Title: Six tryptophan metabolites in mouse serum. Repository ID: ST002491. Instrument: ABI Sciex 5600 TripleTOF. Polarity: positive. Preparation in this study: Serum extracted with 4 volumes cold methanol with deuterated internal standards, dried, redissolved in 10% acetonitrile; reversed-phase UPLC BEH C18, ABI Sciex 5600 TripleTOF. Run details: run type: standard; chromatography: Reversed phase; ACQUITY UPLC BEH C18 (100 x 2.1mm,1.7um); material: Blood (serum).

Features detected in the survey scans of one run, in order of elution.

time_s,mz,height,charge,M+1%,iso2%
891,309.1309,1.3e3,-,-,-
891,816.8202,1.2e3,-,-,-
891,728.5507,1.1e3,-,-,-
894,759.6311,4.4e3,-,-,-
894,816.5646,2.8e3,-,-,-
894,771.6025,1.8e3,-,-,-
894,122.0956,1.4e3,-,-,-
894,819.8669,1.3e3,-,-,-
894,777.5552,1.2e3,-,-,-
896,920.2083,2.4e3,-,-,-
896,764.5867,2.1e3,-,-,-
896,436.7736,1.5e3,-,-,-
896,776.6019,1.1e3,-,-,-
899,786.0836,2.5e3,-,-,-
899,818.8523,2.5e3,-,-,-
899,802.5827,2.3e3,-,-,-
899,700.5236,1.5e3,-,-,-
899,420.7632,1.4e3,-,-,-
901,806.5598,3.1e3,-,-,-
901,770.5924,3.1e3,-,-,-
901,752.5435,2.8e3,1,29,-
901,779.5764,2.6e3,-,-,-
901,813.6759,2.3e3,-,-,-
901,843.4595,2.1e3,-,-,-
901,750.5985,1.4e3,-,-,-
904,423.2624,2.3e3,-,-,-
904,830.5700,1.9e3,-,-,-
904,803.5428,1.8e3,-,-,-
904,341.1781,1.7e3,-,-,-
904,424.7682,1.3e3,-,-,-
907,888.5204,2.3e3,-,-,-
907,825.5572,2.0e3,2,62,-
907,823.6261,1.8e3,-,-,-
907,851.5611,1.7e3,-,-,-
907,443.3317,1.1e3,-,-,-
907,404.7869,1.1e3,-,-,-
909,785.0966,3.8e3,-,-,-
909,833.6572,2.4e3,-,-,-
909,821.0891,1.8e3,2,154,-
909,736.5696,1.7e3,-,-,-
909,446.2623,1.7e3,2,71,-
909,815.6194,1.6e3,-,-,-
909,718.5778,1.4e3,-,-,-
912,507.3611,3.9e3,-,-,-
912,797.6207,2.5e3,-,-,-
912,831.5686,1.8e3,-,-,-
912,810.0995,1.7e3,-,-,-
914,820.6192,4.2e3,-,-,-
914,801.5499,3.7e3,-,-,-
914,794.5584,2.9e3,-,-,-
914,815.5699,2.3e3,-,-,-
914,839.5582,2.3e3,-,-,-
914,184.0729,2.2e3,-,-,-
914,744.5559,2.2e3,-,-,-
914,859.6023,1.7e3,-,-,-
917,819.5822,2.5e3,-,-,-
917,726.5453,1.5e3,-,-,-
917,822.0812,1.4e3,-,-,-
917,816.0635,1.1e3,-,-,-
920,818.5861,4.3e3,1,50,-
920,776.5536,2.6e3,-,-,-
920,803.0511,2.2e3,-,-,-
920,420.2659,2.1e3,-,-,-
920,813.5473,1.9e3,-,-,-
920,577.5188,1.5e3,-,-,-
922,506.3591,1.0e4,-,-,-
922,798.5965,7.7e3,-,-,-
922,768.5491,3.5e3,-,-,-
922,808.0211,3.3e3,-,-,-
922,813.6680,2.5e3,-,-,-
922,786.4670,2.1e3,-,-,-
922,877.5677,2.0e3,-,-,-
922,508.3663,1.8e3,-,-,-
922,800.6133,1.7e3,-,-,-
922,838.5464,1.5e3,-,-,-
922,861.6204,1.5e3,-,-,-
922,817.5669,1.4e3,-,-,-
922,840.5685,1.2e3,-,-,-
925,807.5838,1.9e3,-,-,-
925,433.7595,1.5e3,-,-,-
925,804.5541,1.5e3,-,-,-
925,792.5853,1.3e3,1,46,-
927,827.0561,2.9e3,1,63,-
927,413.2758,2.3e3,-,-,-
927,839.6232,1.8e3,-,-,-
927,400.2754,1.7e3,-,-,-
927,445.7613,1.5e3,-,-,-
927,822.5687,1.4e3,-,-,-
927,435.2607,1.3e3,-,-,-
930,769.5544,3.6e3,-,-,-
930,860.6122,3.2e3,-,-,-
930,908.5033,2.0e3,-,-,-
930,820.5791,1.6e3,-,-,-
930,906.5603,1.4e3,-,-,-
930,803.0375,1.3e3,-,-,-
930,421.2662,1.3e3,-,-,-
932,802.5508,2.7e3,-,-,-
932,764.5949,2.3e3,-,-,-
932,800.5727,1.8e3,-,-,-
932,798.6218,1.5e3,-,-,-
